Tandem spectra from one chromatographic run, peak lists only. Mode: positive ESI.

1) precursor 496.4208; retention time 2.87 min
[
89.0560 : 26;
133.0790 : 31;
175.0720 : 9;
176.9390 : 9;
181.2261 : 10;
184.0970 : 100;
185.0370 : 8;
271.0440 : 14;
283.1700 : 25;
324.7710 : 8;
398.7310 : 15;
403.0940 : 8;
428.2570 : 11;
436.3160 : 9;
451.6530 : 13;
461.4120 : 8;
478.3721 : 71;
479.3481 : 47
]

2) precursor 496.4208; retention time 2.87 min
[
184.0381 : 11;
283.1601 : 17;
301.3240 : 3;
375.1530 : 4;
428.8100 : 3;
450.8491 : 8;
451.3411 : 100;
451.9020 : 6;
465.3401 : 6;
478.3140 : 41;
479.3380 : 35;
479.8210 : 8
]

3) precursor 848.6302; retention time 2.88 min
[
98.9820 : 14;
125.0350 : 16;
133.1330 : 100;
149.1780 : 14;
161.1720 : 14;
176.9450 : 26;
226.9261 : 32;
285.3150 : 33;
305.0540 : 15;
354.7600 : 15;
440.7730 : 16;
485.1430 : 35;
551.4400 : 17;
576.0120 : 24;
591.3420 : 20;
644.6660 : 23;
831.8480 : 30;
832.2250 : 16
]

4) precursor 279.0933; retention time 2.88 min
[
95.1290 : 6;
142.9000 : 6;
145.0090 : 9;
149.0320 : 68;
164.9390 : 34;
166.9900 : 6;
180.0500 : 3;
195.1610 : 22;
219.0051 : 42;
220.0970 : 6;
222.9940 : 100;
232.9751 : 25;
243.2570 : 5;
251.0050 : 49
]

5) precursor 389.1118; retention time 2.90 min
[
69.0661 : 12;
112.0240 : 9;
130.0010 : 9;
135.1571 : 7;
147.0050 : 26;
148.9881 : 30;
166.9750 : 8;
223.0320 : 100;
223.9840 : 9;
225.0830 : 17;
227.0600 : 7;
281.1390 : 6;
285.0690 : 16;
299.0410 : 26;
329.0850 : 19;
348.1740 : 8;
355.0280 : 12;
372.1740 : 6
]

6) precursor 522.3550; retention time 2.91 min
[
86.1100 : 4;
104.1360 : 100;
105.0150 : 6;
184.1711 : 79;
225.9820 : 5;
258.0280 : 7;
280.8500 : 5;
284.0440 : 8;
288.9561 : 5;
318.7480 : 5;
339.2151 : 6;
340.7910 : 5;
358.7450 : 11;
359.2391 : 6;
385.2780 : 6;
386.3880 : 4;
429.0160 : 4;
504.5480 : 23
]

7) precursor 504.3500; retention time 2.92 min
[
70.9500 : 4;
81.0461 : 12;
86.0910 : 98;
96.8980 : 3;
125.1070 : 28;
163.0020 : 60;
165.8270 : 4;
183.0200 : 5;
184.0000 : 9;
281.1810 : 4;
401.1210 : 9;
434.0130 : 4;
445.2720 : 59;
498.2961 : 7;
504.3510 : 100
]

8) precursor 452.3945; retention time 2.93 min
[
84.9340 : 15;
89.0300 : 36;
104.9540 : 7;
133.0770 : 24;
145.1880 : 8;
163.0320 : 14;
217.0530 : 11;
227.0240 : 25;
239.1510 : 66;
248.8191 : 9;
270.8700 : 7;
316.8260 : 23;
317.2350 : 23;
385.0530 : 13;
391.2910 : 8;
407.3951 : 100;
407.8140 : 15;
435.4420 : 23
]

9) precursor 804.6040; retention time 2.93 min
[
89.0450 : 100;
104.9340 : 10;
117.1360 : 14;
133.1301 : 90;
174.9580 : 8;
177.1690 : 37;
225.0730 : 23;
241.1790 : 28;
255.2420 : 7;
264.8390 : 9;
285.1630 : 19;
327.3210 : 14;
384.8060 : 10;
464.9350 : 7;
533.1390 : 7;
555.8090 : 8;
787.5860 : 53;
788.5440 : 7
]

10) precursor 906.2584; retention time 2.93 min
[
221.1140 : 12;
226.8700 : 7;
285.1290 : 14;
299.1120 : 37;
311.1620 : 8;
341.0130 : 26;
355.2111 : 42;
359.1240 : 8;
372.8580 : 8;
401.3621 : 12;
415.1440 : 9;
429.2050 : 100;
429.7220 : 8;
446.9200 : 9;
489.0820 : 30;
498.0860 : 9;
498.3940 : 17;
558.7920 : 13
]

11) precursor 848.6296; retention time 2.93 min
[
99.0140 : 8;
105.1370 : 6;
117.1480 : 5;
133.0980 : 100;
176.9110 : 20;
197.1970 : 6;
208.0460 : 9;
225.2271 : 5;
262.9330 : 9;
281.1240 : 7;
285.3351 : 11;
356.7420 : 7;
372.9800 : 7;
397.4320 : 7;
417.1400 : 6;
556.7671 : 10;
612.4960 : 9;
831.7191 : 57
]

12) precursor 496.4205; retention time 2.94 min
[
72.9631 : 10;
89.1210 : 48;
99.0311 : 18;
133.0170 : 12;
175.1830 : 15;
183.9780 : 52;
257.2600 : 11;
271.0921 : 28;
283.1281 : 100;
286.9840 : 15;
305.3031 : 17;
375.2690 : 32;
401.4570 : 11;
451.5150 : 33
]

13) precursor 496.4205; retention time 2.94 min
[
183.9680 : 5;
257.3160 : 3;
283.1580 : 35;
428.9690 : 5;
449.7171 : 5;
450.2650 : 4;
450.6541 : 8;
451.3741 : 34;
451.8810 : 7;
465.4720 : 10;
478.2551 : 15;
478.8080 : 4;
479.4001 : 100;
479.8550 : 5
]

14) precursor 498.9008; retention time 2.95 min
[
90.9340 : 17;
105.0060 : 5;
133.0221 : 5;
158.9240 : 24;
226.8671 : 100;
265.0730 : 10;
269.1220 : 4;
285.2700 : 4;
294.9120 : 23;
362.8690 : 21;
384.3830 : 4;
384.8220 : 9;
430.8060 : 5;
437.0670 : 7;
482.3880 : 5
]

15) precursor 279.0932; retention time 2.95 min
[
56.9640 : 31;
82.8730 : 12;
117.0271 : 16;
130.1140 : 13;
149.1180 : 88;
159.8371 : 18;
161.0320 : 12;
164.8960 : 18;
175.0970 : 11;
178.0530 : 19;
195.2401 : 24;
197.9470 : 11;
201.0900 : 22;
218.9660 : 56;
223.1080 : 97;
232.9270 : 19;
251.0100 : 100;
261.0961 : 15
]

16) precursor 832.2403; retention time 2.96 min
[
149.0120 : 6;
183.9180 : 5;
221.0220 : 21;
281.1150 : 7;
294.9270 : 10;
299.2031 : 12;
341.2930 : 11;
355.0100 : 100;
357.1800 : 7;
358.7900 : 7;
360.9860 : 5;
398.9650 : 12;
416.0800 : 5;
502.8290 : 10;
503.2381 : 14;
523.6970 : 10;
559.9450 : 13;
638.8160 : 11
]

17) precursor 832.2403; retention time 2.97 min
[
248.9701 : 4;
251.0260 : 7;
265.1230 : 6;
267.0230 : 14;
281.0540 : 20;
326.8600 : 7;
341.0401 : 8;
355.0811 : 100;
401.1450 : 5;
414.9270 : 5;
429.0520 : 5;
503.2140 : 9;
507.0770 : 4;
695.8580 : 11;
730.8381 : 4;
773.2640 : 4;
786.0170 : 4;
815.3921 : 11
]

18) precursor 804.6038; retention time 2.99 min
[
89.0660 : 95;
105.0060 : 6;
117.0650 : 16;
131.0601 : 28;
133.1030 : 100;
175.0050 : 10;
177.1490 : 49;
265.1831 : 7;
329.1910 : 21;
338.8040 : 6;
353.2470 : 16;
465.0760 : 5;
532.6910 : 6;
591.2850 : 20;
591.6150 : 6;
680.7310 : 6;
787.5211 : 77;
787.8730 : 31
]

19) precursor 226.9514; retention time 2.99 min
[
84.9270 : 32;
91.0320 : 100;
103.0420 : 4;
121.0020 : 4;
125.9601 : 13;
144.0170 : 9;
144.9300 : 6;
158.8350 : 13
]

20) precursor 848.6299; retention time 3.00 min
[
117.1541 : 19;
132.9750 : 100;
175.0400 : 38;
177.0770 : 60;
224.9680 : 15;
289.0730 : 52;
304.8511 : 50;
373.1930 : 27;
467.2231 : 26;
473.2510 : 20;
516.7070 : 22;
549.2980 : 11;
744.5760 : 46;
831.0080 : 22;
831.4750 : 26;
832.4300 : 11
]

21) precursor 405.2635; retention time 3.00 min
[
71.0110 : 40;
149.0270 : 100;
172.9570 : 3;
207.1980 : 4;
210.0280 : 4;
213.0500 : 5;
244.8550 : 6;
287.8871 : 5;
293.0880 : 9;
352.9840 : 10
]

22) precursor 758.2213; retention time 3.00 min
[
248.8790 : 12;
249.1981 : 6;
264.8030 : 6;
281.0740 : 100;
299.1260 : 6;
324.9880 : 6;
341.1230 : 34;
355.0420 : 11;
414.9770 : 25;
429.1290 : 32;
499.1660 : 9;
503.0811 : 62;
503.4390 : 10;
689.7790 : 18;
690.8100 : 9;
712.6870 : 6;
740.5991 : 8;
749.6050 : 6
]

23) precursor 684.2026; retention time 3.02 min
[
167.0460 : 10;
221.0720 : 8;
225.2011 : 15;
226.9270 : 15;
284.9660 : 26;
286.2410 : 12;
324.7480 : 7;
325.0900 : 7;
340.9250 : 14;
354.9751 : 33;
358.8910 : 39;
372.8090 : 7;
414.0510 : 7;
414.9790 : 7;
429.0640 : 100;
429.8720 : 10;
462.4150 : 7;
570.0340 : 8
]

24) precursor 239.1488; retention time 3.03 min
[
73.0000 : 7;
82.9030 : 7;
89.0460 : 100;
89.9850 : 13;
90.8760 : 9;
95.1121 : 32;
119.0820 : 6;
133.0650 : 15;
144.8830 : 11;
150.0690 : 7;
177.0900 : 21;
197.0010 : 10;
198.2360 : 14
]

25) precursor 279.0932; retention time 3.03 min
[
58.9070 : 8;
80.9460 : 28;
87.0900 : 11;
90.9380 : 13;
149.0070 : 100;
164.9111 : 40;
167.1280 : 7;
173.2240 : 10;
179.0160 : 10;
195.1050 : 14;
201.0600 : 8;
219.0911 : 29;
223.0830 : 48;
233.1531 : 13;
237.2660 : 8;
250.7190 : 8;
251.0860 : 27;
261.1130 : 8
]

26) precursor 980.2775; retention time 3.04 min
[
280.9810 : 23;
324.9830 : 30;
326.9920 : 18;
340.9250 : 50;
355.1120 : 43;
401.2040 : 6;
415.0861 : 18;
429.1010 : 100;
503.1010 : 44;
759.7010 : 7;
808.5790 : 7;
816.7390 : 6;
882.2550 : 10;
899.8100 : 13;
911.8910 : 17;
934.4570 : 9;
956.7350 : 11;
957.1150 : 7
]

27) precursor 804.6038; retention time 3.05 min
[
89.1230 : 83;
117.0031 : 21;
131.0800 : 18;
133.0870 : 76;
177.0250 : 18;
221.1801 : 22;
239.2020 : 10;
285.1400 : 19;
312.9890 : 11;
329.1060 : 13;
372.3260 : 9;
418.8130 : 11;
532.8270 : 10;
552.8680 : 10;
623.3470 : 11;
631.8760 : 12;
683.4850 : 10;
787.6930 : 100
]

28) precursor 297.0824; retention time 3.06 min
[
85.0610 : 5;
88.9950 : 6;
90.9870 : 6;
95.1000 : 5;
103.0430 : 4;
109.0690 : 3;
127.0260 : 4;
251.2750 : 6;
264.8710 : 9;
266.9760 : 4;
281.0601 : 100;
282.9120 : 18;
283.3070 : 6
]

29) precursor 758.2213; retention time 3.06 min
[
166.8820 : 14;
184.0080 : 23;
220.9821 : 23;
281.0030 : 18;
281.3510 : 32;
282.2920 : 15;
299.0480 : 100;
329.7300 : 14;
345.6660 : 30;
354.9110 : 24;
355.2191 : 29;
358.9841 : 84;
388.7800 : 16;
414.7670 : 22;
415.0760 : 16;
429.9661 : 33;
549.6530 : 23;
644.3100 : 25
]

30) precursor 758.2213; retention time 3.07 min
[
249.0370 : 17;
264.9091 : 9;
281.0551 : 100;
298.9500 : 9;
324.9631 : 13;
326.9500 : 7;
341.0090 : 28;
354.9901 : 21;
415.0310 : 9;
429.0211 : 39;
503.0450 : 69;
573.5310 : 6;
622.0781 : 6;
689.6920 : 5;
690.6880 : 12;
711.7260 : 5;
712.2010 : 11;
741.3110 : 5
]

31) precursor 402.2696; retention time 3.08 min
[
81.0231 : 4;
145.0600 : 3;
171.1260 : 100;
185.1001 : 12;
254.8150 : 7;
284.8670 : 3;
294.8981 : 3;
318.8560 : 4
]

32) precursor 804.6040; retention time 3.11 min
[
285.2480 : 7;
328.8370 : 7;
397.2061 : 4;
593.2131 : 3;
600.7660 : 13;
645.3741 : 3;
655.3250 : 6;
667.9210 : 3;
668.4261 : 7;
668.8930 : 18;
675.6590 : 3;
683.4390 : 11;
736.6120 : 9;
737.0150 : 10;
743.5110 : 12;
758.4830 : 3;
758.8190 : 5;
787.6220 : 100
]

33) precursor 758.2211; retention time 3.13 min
[
248.9740 : 8;
250.7890 : 7;
264.9380 : 19;
281.0670 : 100;
325.0880 : 8;
326.8391 : 7;
341.0030 : 38;
354.8010 : 5;
355.1690 : 11;
414.9901 : 15;
429.1000 : 48;
498.8841 : 4;
503.1220 : 57;
595.1210 : 5;
689.7791 : 14;
690.2850 : 6;
711.8370 : 8;
741.3350 : 6
]

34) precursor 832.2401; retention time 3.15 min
[
221.2161 : 18;
227.0350 : 6;
279.0660 : 5;
281.0840 : 9;
284.8491 : 20;
299.0450 : 10;
341.1400 : 9;
344.9580 : 14;
355.0430 : 100;
372.2670 : 10;
372.7070 : 6;
500.6850 : 5;
502.9380 : 10;
695.5330 : 6;
716.7671 : 4;
729.6530 : 4
]

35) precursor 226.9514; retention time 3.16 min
[
84.9161 : 17;
90.9950 : 100;
126.0200 : 12;
143.9620 : 16;
158.8840 : 11
]

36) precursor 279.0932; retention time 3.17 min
[
91.0260 : 9;
109.0900 : 7;
149.0000 : 100;
162.9330 : 11;
165.0191 : 28;
167.1441 : 18;
169.1980 : 8;
171.2090 : 14;
173.0801 : 24;
180.8690 : 9;
194.8040 : 12;
195.1320 : 19;
201.0141 : 12;
218.9621 : 30;
223.0691 : 63;
225.1631 : 9;
251.0421 : 51;
260.9140 : 9
]

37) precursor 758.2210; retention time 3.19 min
[
249.0530 : 8;
265.1110 : 12;
281.0320 : 100;
298.8201 : 13;
326.9910 : 7;
340.8830 : 12;
341.2320 : 16;
355.0341 : 15;
414.9951 : 13;
429.0940 : 38;
429.4830 : 14;
503.1130 : 52;
503.4920 : 7;
505.1971 : 6;
689.8970 : 20;
711.9301 : 8;
712.4691 : 5;
740.4090 : 7
]

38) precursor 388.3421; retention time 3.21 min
[
70.9921 : 17;
89.1230 : 27;
90.8640 : 6;
110.9850 : 42;
129.0831 : 82;
133.1020 : 31;
147.0641 : 100;
164.9061 : 10;
177.1040 : 8;
203.1980 : 6;
236.9410 : 5;
241.0060 : 14;
252.0460 : 6;
259.1920 : 13;
320.9281 : 8;
343.9860 : 6;
371.1551 : 51;
388.3470 : 49
]

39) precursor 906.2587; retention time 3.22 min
[
158.8040 : 9;
221.0451 : 33;
227.1530 : 12;
239.1360 : 12;
280.9630 : 16;
282.9390 : 9;
288.9030 : 12;
295.0800 : 17;
299.0650 : 28;
355.0540 : 23;
358.9450 : 34;
400.9140 : 16;
429.1581 : 100;
503.1780 : 16;
505.5220 : 11;
541.6190 : 15;
542.1320 : 14;
567.0850 : 12
]

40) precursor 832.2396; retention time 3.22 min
[
221.0790 : 23;
224.7671 : 9;
226.9080 : 8;
281.0981 : 32;
284.8680 : 10;
293.7470 : 7;
295.1000 : 7;
299.0530 : 35;
341.0030 : 22;
344.7870 : 8;
354.6830 : 7;
355.0070 : 100;
359.0851 : 13;
429.1820 : 16;
627.8040 : 10;
651.6070 : 8;
696.9440 : 9;
758.6920 : 7
]

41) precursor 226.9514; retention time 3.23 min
[
84.9540 : 13;
90.9781 : 100;
120.9601 : 3;
126.0540 : 17;
143.8900 : 4;
158.9280 : 10;
163.0160 : 5
]

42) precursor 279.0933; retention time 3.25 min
[
56.9721 : 19;
81.0200 : 14;
148.9490 : 94;
167.1460 : 61;
173.0870 : 9;
179.0931 : 15;
180.8830 : 11;
194.9770 : 19;
196.0420 : 11;
201.0570 : 7;
219.0710 : 43;
223.0630 : 64;
232.9070 : 13;
251.0851 : 100
]

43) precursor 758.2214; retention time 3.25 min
[
248.8930 : 7;
264.7620 : 7;
281.0020 : 100;
283.2610 : 11;
298.9260 : 8;
325.1111 : 11;
341.1030 : 32;
355.0820 : 12;
415.1120 : 15;
429.1320 : 58;
503.1551 : 94;
621.9291 : 17;
672.7570 : 8;
689.9230 : 8;
712.3630 : 8;
714.9061 : 7;
740.9410 : 8;
741.3710 : 11
]

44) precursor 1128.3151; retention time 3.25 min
[
148.9920 : 17;
221.0251 : 37;
224.9500 : 11;
239.0210 : 20;
280.9890 : 20;
282.9180 : 11;
298.9290 : 43;
345.0670 : 13;
355.0770 : 100;
355.4171 : 14;
359.0520 : 47;
414.8800 : 19;
429.0470 : 28;
429.4130 : 11;
480.1600 : 13;
503.1411 : 13;
783.2300 : 13;
854.7540 : 12
]

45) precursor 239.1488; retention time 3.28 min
[
58.9000 : 9;
89.1170 : 100;
90.9901 : 16;
96.8730 : 6;
105.0241 : 6;
119.0290 : 11;
121.1310 : 10;
123.1551 : 6;
123.8800 : 6;
132.9590 : 20;
135.0391 : 7;
176.8130 : 5;
179.1970 : 4;
198.2120 : 7;
220.9150 : 7
]

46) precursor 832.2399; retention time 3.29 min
[
90.9210 : 7;
133.0460 : 9;
152.8940 : 8;
220.9571 : 29;
239.1820 : 9;
280.9580 : 17;
294.9820 : 7;
295.2841 : 8;
298.9120 : 7;
339.1581 : 6;
355.0481 : 100;
419.0500 : 9;
424.8960 : 12;
429.2031 : 11;
429.7820 : 6;
503.0780 : 20;
512.3561 : 6;
628.6340 : 7
]

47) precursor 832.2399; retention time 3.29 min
[
267.0460 : 18;
281.0570 : 31;
325.0390 : 9;
326.9880 : 13;
341.0211 : 7;
355.1060 : 100;
400.9441 : 4;
414.8851 : 4;
428.9520 : 7;
429.2760 : 13;
502.9960 : 7;
646.4420 : 5;
696.0440 : 6;
763.8880 : 19;
771.4130 : 4;
773.4430 : 7;
797.9020 : 4;
815.3521 : 9
]

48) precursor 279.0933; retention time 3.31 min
[
58.8960 : 14;
68.9450 : 12;
80.9810 : 36;
149.0310 : 76;
161.2030 : 8;
167.0530 : 16;
173.0930 : 14;
176.9190 : 8;
194.9670 : 22;
195.9080 : 6;
201.1590 : 23;
219.0530 : 45;
223.0820 : 100;
223.8790 : 9;
232.9050 : 10;
250.9751 : 37
]

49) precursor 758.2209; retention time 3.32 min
[
221.1650 : 6;
264.9510 : 10;
266.9840 : 9;
280.9890 : 93;
283.0450 : 12;
299.1040 : 8;
341.0441 : 29;
354.9790 : 17;
414.9491 : 21;
415.3640 : 6;
429.1230 : 32;
429.4470 : 9;
498.8350 : 8;
503.0550 : 100;
622.1320 : 7;
622.7360 : 5;
712.6610 : 10;
741.1970 : 7
]

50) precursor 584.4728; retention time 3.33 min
[
85.0820 : 8;
89.0800 : 72;
133.1120 : 67;
175.1780 : 5;
177.0991 : 29;
221.1680 : 5;
223.1621 : 4;
226.8950 : 4;
285.2610 : 21;
309.0630 : 5;
329.3420 : 7;
329.9630 : 7;
371.0571 : 13;
371.4060 : 7;
435.4491 : 6;
479.5590 : 8;
567.4490 : 100;
567.9140 : 6
]

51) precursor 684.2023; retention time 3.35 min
[
164.8970 : 9;
225.0000 : 10;
240.7690 : 8;
243.0120 : 14;
281.0260 : 6;
299.1130 : 8;
302.1540 : 8;
325.2680 : 11;
355.2830 : 31;
356.2720 : 12;
358.3790 : 14;
358.9190 : 37;
429.0800 : 100;
447.2130 : 9;
489.3590 : 8;
494.7661 : 13;
497.7440 : 8;
650.8050 : 6
]

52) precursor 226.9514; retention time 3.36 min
[
84.9595 : 6;
90.9764 : 100;
125.9861 : 16;
143.9967 : 5;
147.1024 : 4;
147.1091 : 7;
147.1160 : 4;
158.9639 : 29
]

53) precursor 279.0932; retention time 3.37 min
[
57.0600 : 22;
58.9710 : 6;
80.9650 : 24;
91.0060 : 7;
96.9990 : 10;
117.0220 : 9;
135.0811 : 9;
148.8851 : 100;
164.8510 : 32;
167.0400 : 35;
177.8820 : 12;
195.0830 : 48;
218.9660 : 33;
222.7490 : 8;
223.1070 : 71;
232.9651 : 17;
247.1450 : 15;
251.0450 : 81
]

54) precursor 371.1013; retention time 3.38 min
[
71.0430 : 5;
73.0240 : 40;
91.0781 : 26;
101.1150 : 19;
111.0141 : 27;
129.0571 : 58;
147.0080 : 23;
241.0340 : 5;
267.9810 : 4;
268.9870 : 4;
284.9080 : 54;
285.2241 : 28;
354.3971 : 4;
355.0570 : 100
]

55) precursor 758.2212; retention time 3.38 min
[
224.8861 : 14;
226.8810 : 8;
280.9220 : 16;
281.2290 : 16;
282.7410 : 14;
298.9970 : 100;
342.1120 : 15;
344.9330 : 18;
355.1340 : 18;
358.9160 : 47;
370.8090 : 11;
401.1780 : 11;
415.0291 : 31;
428.8841 : 16;
440.7691 : 10;
500.0050 : 16;
504.9770 : 11;
642.7720 : 25
]

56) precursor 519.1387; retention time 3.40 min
[
73.0040 : 3;
148.9850 : 18;
166.8800 : 3;
246.8900 : 5;
267.0340 : 4;
281.0431 : 27;
282.8671 : 4;
290.8110 : 7;
298.9531 : 100;
299.3720 : 6;
299.7160 : 6;
344.7511 : 16;
359.1320 : 14;
382.7620 : 9;
384.0100 : 4;
415.0350 : 23;
502.9920 : 5;
503.3980 : 4
]

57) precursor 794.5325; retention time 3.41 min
[
184.0940 : 100;
396.8660 : 14;
452.8020 : 8;
516.2650 : 6;
527.8840 : 4;
562.0480 : 4;
581.6080 : 4;
776.5080 : 43;
790.6690 : 6
]

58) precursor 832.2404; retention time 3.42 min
[
129.0490 : 10;
220.9960 : 25;
238.8580 : 10;
281.0630 : 9;
288.8410 : 6;
298.9740 : 7;
323.1200 : 11;
355.1541 : 100;
355.7190 : 8;
358.3910 : 8;
358.9250 : 13;
359.3200 : 14;
415.0840 : 22;
429.6530 : 7;
590.5890 : 10;
649.6170 : 10;
773.3890 : 13;
786.4780 : 7
]

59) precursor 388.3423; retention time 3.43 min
[
71.0750 : 5;
89.0480 : 6;
91.0200 : 7;
101.1340 : 26;
111.0131 : 18;
129.0180 : 100;
132.9630 : 15;
137.0620 : 5;
146.9320 : 85;
177.0931 : 9;
202.8670 : 4;
237.8750 : 5;
252.8870 : 8;
259.1660 : 19;
269.1290 : 7;
297.9170 : 5;
343.3300 : 9;
371.1830 : 50
]

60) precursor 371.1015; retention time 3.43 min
[
71.0361 : 4;
72.9451 : 43;
91.0940 : 16;
100.9780 : 6;
111.0430 : 13;
116.1470 : 5;
129.0600 : 22;
147.0491 : 13;
266.9820 : 9;
285.0381 : 67;
298.7860 : 3;
354.3340 : 65;
355.0941 : 100
]

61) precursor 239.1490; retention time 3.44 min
[
89.0640 : 100;
90.8670 : 17;
105.0970 : 7;
119.0420 : 5;
125.1361 : 7;
133.0940 : 96;
135.1060 : 5;
137.9400 : 5;
163.1371 : 12;
165.0080 : 7;
169.1690 : 5;
177.1060 : 9;
179.0190 : 12;
180.8880 : 5;
195.0770 : 5;
203.2440 : 15;
220.9930 : 17;
222.2770 : 8
]

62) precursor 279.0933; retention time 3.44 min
[
80.9870 : 7;
84.9460 : 7;
144.8870 : 11;
148.9780 : 94;
164.8650 : 10;
166.9580 : 22;
179.0580 : 13;
195.0871 : 23;
201.0070 : 9;
205.0710 : 8;
218.9011 : 11;
220.2090 : 25;
223.1351 : 100;
232.8760 : 24;
233.2490 : 8;
234.8750 : 8;
237.0761 : 23;
251.0381 : 76
]

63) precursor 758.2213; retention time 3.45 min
[
87.0830 : 13;
149.0240 : 16;
167.0220 : 11;
184.0830 : 11;
239.0220 : 22;
281.0740 : 55;
299.0461 : 100;
341.1100 : 34;
341.7610 : 11;
345.9410 : 10;
355.0120 : 50;
358.9801 : 35;
360.0110 : 10;
414.9640 : 21;
418.8690 : 13;
429.2100 : 72;
503.1190 : 99;
606.6410 : 13
]

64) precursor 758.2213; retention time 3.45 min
[
221.1260 : 7;
248.9460 : 11;
265.0600 : 14;
266.9211 : 7;
281.0270 : 100;
325.0951 : 6;
326.9471 : 7;
341.0240 : 39;
355.0510 : 22;
414.9130 : 13;
429.1100 : 52;
503.1240 : 81;
621.8650 : 7;
673.8020 : 6;
674.6260 : 6;
689.7050 : 15;
690.5310 : 7;
737.7950 : 7
]

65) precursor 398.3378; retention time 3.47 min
[
81.0180 : 9;
83.0550 : 11;
88.8650 : 15;
111.1070 : 9;
116.0191 : 27;
128.9560 : 24;
234.0530 : 14;
244.9310 : 9;
255.0170 : 29;
262.8850 : 11;
293.7040 : 12;
301.7120 : 11;
354.0040 : 21;
354.3060 : 100;
354.9431 : 19;
380.9290 : 11;
381.2790 : 91;
382.7820 : 8
]

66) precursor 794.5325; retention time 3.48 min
[
103.9370 : 4;
184.1580 : 100;
476.7491 : 3;
590.7760 : 4;
776.5970 : 39;
777.0220 : 7
]

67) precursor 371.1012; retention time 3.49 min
[
73.0151 : 23;
91.0661 : 10;
101.0570 : 4;
110.9730 : 15;
116.0830 : 9;
129.0701 : 22;
147.0430 : 16;
284.9780 : 42;
298.9541 : 3;
354.3031 : 100;
355.0731 : 57
]

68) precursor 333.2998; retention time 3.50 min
[
68.9890 : 7;
71.0171 : 22;
85.0870 : 16;
86.9940 : 5;
89.0040 : 100;
97.0000 : 6;
107.0080 : 5;
133.1020 : 8;
135.0710 : 4;
150.9770 : 61;
225.8861 : 11;
277.1430 : 7;
282.8020 : 9;
314.9360 : 12
]

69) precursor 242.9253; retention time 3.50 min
[
70.9780 : 10;
101.9990 : 15;
106.9260 : 100;
113.9721 : 13;
142.0511 : 70;
156.1480 : 21;
159.9491 : 24;
172.8941 : 37;
182.7790 : 14;
184.0830 : 17;
193.0840 : 19;
197.1930 : 13;
200.9320 : 29;
217.7581 : 17;
220.0460 : 16;
225.0820 : 30;
225.8390 : 17
]

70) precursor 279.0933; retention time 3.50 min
[
80.9340 : 22;
87.0381 : 9;
90.9611 : 8;
122.8720 : 6;
144.9720 : 9;
149.0510 : 40;
164.9671 : 21;
166.7970 : 6;
167.1190 : 14;
177.0940 : 9;
179.1440 : 7;
195.1030 : 39;
201.0090 : 27;
204.8650 : 6;
219.0571 : 38;
223.0730 : 100;
237.1180 : 9;
250.9980 : 87
]

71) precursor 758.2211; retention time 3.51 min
[
184.1250 : 14;
221.1020 : 32;
281.1811 : 29;
299.1390 : 100;
306.0100 : 13;
341.0500 : 13;
355.1450 : 13;
358.8881 : 90;
398.7760 : 16;
414.9000 : 30;
428.9200 : 23;
429.3270 : 33;
503.1550 : 15;
525.9531 : 14;
576.2740 : 15;
579.7240 : 15;
628.7240 : 14;
741.5200 : 25
]

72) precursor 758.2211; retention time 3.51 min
[
249.0300 : 21;
265.1510 : 4;
268.8541 : 4;
281.0920 : 100;
285.1631 : 3;
340.9921 : 22;
355.1000 : 8;
414.9280 : 23;
429.0950 : 37;
503.1400 : 81;
597.3831 : 4;
621.8360 : 5;
673.7330 : 3;
689.8050 : 4;
690.1451 : 5;
711.6370 : 3;
711.9850 : 4
]

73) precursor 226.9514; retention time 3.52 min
[
84.9640 : 16;
90.9960 : 100;
121.0620 : 4;
125.9640 : 7;
143.9400 : 5;
158.8350 : 10
]

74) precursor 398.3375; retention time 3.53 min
[
71.1000 : 6;
123.1280 : 6;
129.1410 : 15;
164.9690 : 6;
171.0550 : 4;
184.1850 : 6;
191.9561 : 8;
212.9290 : 6;
255.0590 : 6;
284.8660 : 5;
296.2110 : 8;
336.1850 : 5;
338.8670 : 10;
354.3930 : 100;
354.9760 : 5
]

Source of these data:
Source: Komagataella phaffii
Instrument: Orbitrap ID-X
Preparation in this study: Reverse phase Acquity HSS T3 column (2.1x150 mm, 1.8 um), ACN/water and IPA/ACN with ammonium formate and formic acid, 23 min gradient; Orbitrap ID-X, positive mode, MSn with ion trap MS3.
Sample: material: yeast cells; method: reverse phase, positive mode, MSn (MS3) on Orbitrap ID-X
Data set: Komagataella phaffii lipids RP IDX
